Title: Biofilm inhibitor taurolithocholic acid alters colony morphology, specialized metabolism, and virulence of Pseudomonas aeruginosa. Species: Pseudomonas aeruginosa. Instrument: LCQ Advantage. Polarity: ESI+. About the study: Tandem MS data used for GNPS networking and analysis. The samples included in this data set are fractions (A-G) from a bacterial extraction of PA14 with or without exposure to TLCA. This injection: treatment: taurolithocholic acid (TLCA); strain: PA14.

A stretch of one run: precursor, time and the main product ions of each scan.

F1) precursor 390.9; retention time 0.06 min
112.3 (39)
149.0 (999)
166.4 (437)
258.8 (105)
260.5 (359)
278.6 (138)
333.1 (38)

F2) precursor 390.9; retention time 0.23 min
149.1 (999)
166.7 (235)
251.1 (139)
260.7 (34)
278.7 (634)

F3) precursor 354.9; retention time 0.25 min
268.8 (80)
281.9 (105)
284.8 (999)
301.6 (132)
302.5 (29)

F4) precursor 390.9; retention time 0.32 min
112.3 (271)
149.0 (999)
166.7 (769)
260.4 (236)
278.8 (652)
298.6 (109)

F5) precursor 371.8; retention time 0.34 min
258.6 (22)
267.1 (25)
284.6 (125)
285.6 (26)
354.9 (999)
355.8 (333)

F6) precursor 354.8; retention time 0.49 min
176.7 (32)
266.9 (111)
269.1 (111)
284.7 (999)

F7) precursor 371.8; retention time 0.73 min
146.6 (21)
284.6 (127)
354.9 (999)
355.8 (653)

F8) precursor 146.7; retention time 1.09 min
82.9 (67)
97.5 (172)
98.9 (86)
100.7 (999)
118.8 (310)
128.9 (46)

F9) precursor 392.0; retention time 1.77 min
120.9 (62)
149.0 (999)
166.8 (595)
260.1 (43)
278.0 (208)
278.8 (496)
279.9 (49)

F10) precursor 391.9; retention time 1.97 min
112.6 (100)
120.8 (48)
149.0 (999)
149.6 (87)
166.0 (167)
166.9 (964)
260.7 (86)
261.7 (63)
272.3 (64)
278.6 (270)
279.4 (32)
374.4 (285)

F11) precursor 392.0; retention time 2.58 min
149.0 (999)
150.2 (25)
163.0 (44)
165.6 (24)
166.8 (541)
180.7 (80)
260.5 (112)
278.8 (731)
279.7 (44)

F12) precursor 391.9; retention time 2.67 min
112.7 (28)
149.0 (999)
163.0 (63)
166.8 (539)
180.8 (96)
260.0 (44)
260.6 (88)
277.9 (29)
278.8 (611)
279.7 (21)

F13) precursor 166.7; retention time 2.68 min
122.6 (31)
134.7 (999)
148.9 (914)
149.6 (42)
151.7 (76)
152.7 (646)
162.8 (56)
166.6 (726)

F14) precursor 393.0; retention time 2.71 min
112.9 (49)
149.1 (999)
150.1 (488)
151.2 (47)
163.0 (97)
166.8 (520)
167.8 (314)
168.8 (31)
180.9 (23)
181.7 (48)
251.0 (28)
260.9 (117)
261.6 (43)
278.0 (21)
278.8 (370)
279.8 (746)
280.7 (74)
377.4 (27)

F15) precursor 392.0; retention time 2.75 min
112.8 (45)
149.0 (999)
149.9 (22)
163.0 (71)
166.8 (703)
180.8 (76)
260.5 (130)
278.7 (579)
279.8 (49)

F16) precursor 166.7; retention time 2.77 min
95.0 (45)
119.9 (60)
120.8 (96)
133.6 (59)
134.7 (999)
139.0 (46)
149.0 (466)
152.5 (754)
153.3 (30)
166.7 (917)

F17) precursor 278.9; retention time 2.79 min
81.1 (28)
149.0 (443)
163.0 (57)
166.0 (88)
166.8 (999)
180.8 (95)
193.1 (44)
204.7 (475)
218.9 (151)
237.2 (138)
261.0 (60)
263.6 (33)
264.8 (40)
278.6 (88)

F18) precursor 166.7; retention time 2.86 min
97.2 (35)
108.6 (31)
120.6 (277)
134.8 (475)
148.9 (696)
152.6 (999)
166.7 (621)

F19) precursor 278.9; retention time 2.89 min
148.9 (609)
163.1 (71)
165.8 (70)
166.8 (999)
179.0 (51)
180.9 (44)
204.7 (511)
206.7 (44)
208.0 (38)
220.8 (29)
242.9 (44)
260.5 (202)
279.0 (137)

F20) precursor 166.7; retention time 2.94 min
60.8 (116)
120.0 (103)
120.9 (57)
124.8 (115)
130.9 (53)
134.7 (913)
147.6 (32)
148.9 (999)
151.0 (46)
152.5 (945)
166.8 (486)

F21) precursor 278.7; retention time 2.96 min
149.0 (680)
166.7 (999)
193.1 (145)
204.6 (378)
211.7 (147)
232.7 (135)
241.6 (170)
249.3 (146)
260.6 (108)
277.1 (59)

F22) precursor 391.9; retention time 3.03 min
148.2 (27)
149.1 (999)
150.2 (35)
163.1 (72)
166.1 (21)
166.8 (526)
180.7 (75)
260.5 (120)
278.8 (668)
279.9 (21)

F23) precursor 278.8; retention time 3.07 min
149.0 (535)
165.1 (29)
166.7 (779)
203.3 (35)
204.7 (999)
232.4 (63)
233.1 (118)
236.9 (35)
250.4 (26)
260.7 (54)
278.4 (231)

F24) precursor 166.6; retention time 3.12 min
104.8 (108)
110.0 (104)
120.3 (120)
123.1 (218)
134.8 (824)
148.1 (75)
148.7 (882)
151.6 (92)
152.6 (999)
164.6 (99)
166.7 (530)

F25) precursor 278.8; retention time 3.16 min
148.9 (486)
165.7 (41)
166.7 (999)
173.7 (32)
180.7 (102)
204.6 (775)
250.2 (76)
261.0 (139)
261.8 (62)
264.1 (139)
278.6 (119)

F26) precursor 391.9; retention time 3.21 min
112.5 (48)
149.1 (999)
149.7 (46)
163.1 (79)
166.7 (619)
180.7 (89)
260.6 (173)
278.1 (69)
278.8 (553)

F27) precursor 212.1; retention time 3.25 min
69.0 (69)
89.0 (80)
149.0 (763)
149.9 (521)
155.0 (75)
169.2 (100)
176.0 (105)
176.7 (115)
179.9 (98)
182.8 (396)
193.0 (95)
193.7 (119)
194.8 (999)
197.4 (251)

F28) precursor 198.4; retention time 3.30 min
85.1 (162)
135.3 (141)
137.0 (87)
148.8 (240)
154.7 (33)
165.7 (86)
167.3 (176)
180.6 (999)
181.2 (43)
183.4 (190)

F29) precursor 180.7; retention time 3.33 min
122.7 (31)
124.7 (25)
130.6 (109)
138.9 (37)
147.7 (24)
148.7 (102)
150.9 (52)
153.1 (76)
162.7 (999)
166.7 (30)
180.7 (45)

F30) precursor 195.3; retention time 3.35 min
80.8 (75)
84.3 (136)
88.8 (380)
92.5 (109)
112.9 (140)
124.8 (122)
133.6 (91)
135.1 (192)
136.1 (82)
137.9 (364)
139.1 (56)
152.9 (372)
163.0 (999)
173.7 (127)
177.0 (166)

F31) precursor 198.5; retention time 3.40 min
91.2 (122)
96.9 (111)
107.0 (123)
120.2 (167)
122.6 (291)
148.3 (182)
163.1 (882)
165.8 (367)
166.7 (358)
169.9 (320)
180.7 (872)
181.3 (999)
183.4 (206)
184.5 (226)
187.5 (196)
194.7 (111)
195.7 (216)

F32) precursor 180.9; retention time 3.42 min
121.0 (133)
124.6 (68)
134.8 (166)
148.7 (293)
151.0 (23)
161.3 (55)
162.7 (999)
163.4 (98)
166.7 (155)
180.6 (190)

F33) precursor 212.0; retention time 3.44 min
80.5 (128)
104.8 (186)
109.1 (88)
120.1 (46)
122.2 (100)
134.8 (283)
136.9 (161)
149.0 (999)
149.7 (343)
165.1 (273)
168.1 (47)
175.2 (627)
179.1 (44)
193.0 (502)
194.3 (179)
195.0 (730)

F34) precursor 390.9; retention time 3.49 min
112.6 (51)
149.1 (999)
163.0 (25)
166.8 (453)
180.7 (45)
259.9 (46)
260.6 (119)
278.7 (703)

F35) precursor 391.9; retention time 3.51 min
149.1 (999)
150.0 (25)
163.1 (63)
166.8 (578)
180.8 (29)
259.2 (22)
260.6 (103)
277.6 (30)
278.8 (666)

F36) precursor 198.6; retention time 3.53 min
83.1 (233)
106.0 (224)
110.2 (131)
111.0 (188)
115.0 (628)
121.0 (41)
138.8 (241)
162.8 (999)
166.4 (536)
168.1 (281)
169.0 (351)
169.8 (495)
176.9 (42)
179.6 (191)
180.7 (690)
181.9 (137)
183.5 (177)
198.8 (123)

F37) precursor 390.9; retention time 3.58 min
112.6 (39)
149.0 (999)
163.1 (79)
166.2 (37)
166.8 (583)
180.7 (118)
259.3 (29)
260.5 (169)
278.1 (54)
278.8 (827)

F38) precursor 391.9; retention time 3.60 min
112.6 (38)
149.1 (999)
150.1 (52)
163.0 (58)
166.8 (533)
180.7 (83)
260.3 (136)
278.8 (612)
279.8 (33)

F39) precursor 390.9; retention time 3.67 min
112.6 (20)
149.0 (999)
163.0 (35)
166.8 (428)
180.0 (24)
180.7 (21)
260.4 (208)
278.7 (719)

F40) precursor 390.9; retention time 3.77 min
149.1 (999)
163.1 (65)
166.8 (518)
180.6 (74)
260.3 (205)
278.7 (701)

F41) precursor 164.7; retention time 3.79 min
59.1 (313)
90.1 (201)
101.3 (127)
103.0 (252)
105.0 (57)
106.6 (133)
118.9 (20)
119.8 (208)
122.4 (434)
131.8 (273)
132.8 (601)
133.6 (283)
134.6 (356)
147.0 (264)
149.6 (413)
150.6 (999)
164.5 (170)

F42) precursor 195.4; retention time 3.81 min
80.6 (81)
88.8 (203)
122.9 (54)
133.0 (188)
138.0 (704)
148.9 (65)
150.4 (44)
159.1 (51)
163.1 (999)
176.9 (454)
177.7 (348)
180.8 (176)
181.7 (38)

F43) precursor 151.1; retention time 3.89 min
44.7 (200)
62.7 (94)
88.8 (410)
105.2 (278)
106.1 (40)
106.8 (33)
109.1 (999)
122.9 (83)
124.1 (99)
132.9 (952)
133.9 (301)

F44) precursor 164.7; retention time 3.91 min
103.1 (160)
105.9 (195)
106.9 (166)
117.7 (65)
118.9 (114)
120.1 (87)
122.9 (319)
131.6 (56)
132.6 (299)
133.3 (198)
134.8 (283)
136.9 (305)
146.2 (433)
147.0 (40)
149.7 (999)
150.6 (739)
164.7 (266)

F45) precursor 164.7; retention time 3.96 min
68.8 (132)
94.8 (185)
102.8 (258)
104.9 (84)
106.7 (80)
117.8 (314)
119.7 (222)
131.8 (56)
132.6 (999)
134.8 (526)
136.1 (133)
144.7 (79)
146.5 (651)
147.3 (49)
149.7 (822)
150.5 (674)
152.8 (54)
164.4 (756)

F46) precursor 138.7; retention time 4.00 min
66.9 (48)
92.9 (254)
95.1 (22)
119.7 (174)
120.7 (999)

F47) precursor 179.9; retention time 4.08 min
102.8 (34)
105.0 (124)
118.6 (34)
120.9 (21)
150.9 (61)
161.2 (159)
162.1 (215)
162.8 (999)

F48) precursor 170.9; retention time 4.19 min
68.9 (28)
71.5 (28)
80.8 (75)
82.8 (26)
92.9 (50)
94.5 (44)
96.8 (27)
106.9 (57)
108.9 (71)
111.1 (92)
120.9 (20)
123.2 (51)
124.8 (57)
125.6 (34)
134.6 (306)
138.9 (80)
142.2 (36)
151.8 (138)
152.8 (999)
156.7 (24)
166.8 (27)

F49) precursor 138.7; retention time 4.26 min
56.7 (171)
94.7 (45)
110.8 (130)
119.9 (70)
120.8 (999)
124.9 (183)

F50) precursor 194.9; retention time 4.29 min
59.1 (121)
88.8 (398)
100.9 (52)
120.5 (62)
124.7 (52)
132.8 (137)
134.9 (43)
138.0 (548)
147.9 (192)
149.8 (69)
150.8 (61)
155.8 (81)
158.8 (277)
160.9 (207)
162.9 (206)
167.0 (276)
175.7 (196)
176.9 (999)
179.3 (71)
180.5 (221)

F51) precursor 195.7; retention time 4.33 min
88.8 (716)
132.0 (41)
132.7 (767)
134.9 (54)
136.6 (203)
137.6 (134)
138.8 (222)
139.7 (168)
151.0 (329)
162.8 (503)
163.8 (999)
173.0 (91)
176.8 (934)
178.0 (62)
178.8 (544)
180.3 (255)
181.4 (459)
195.8 (130)
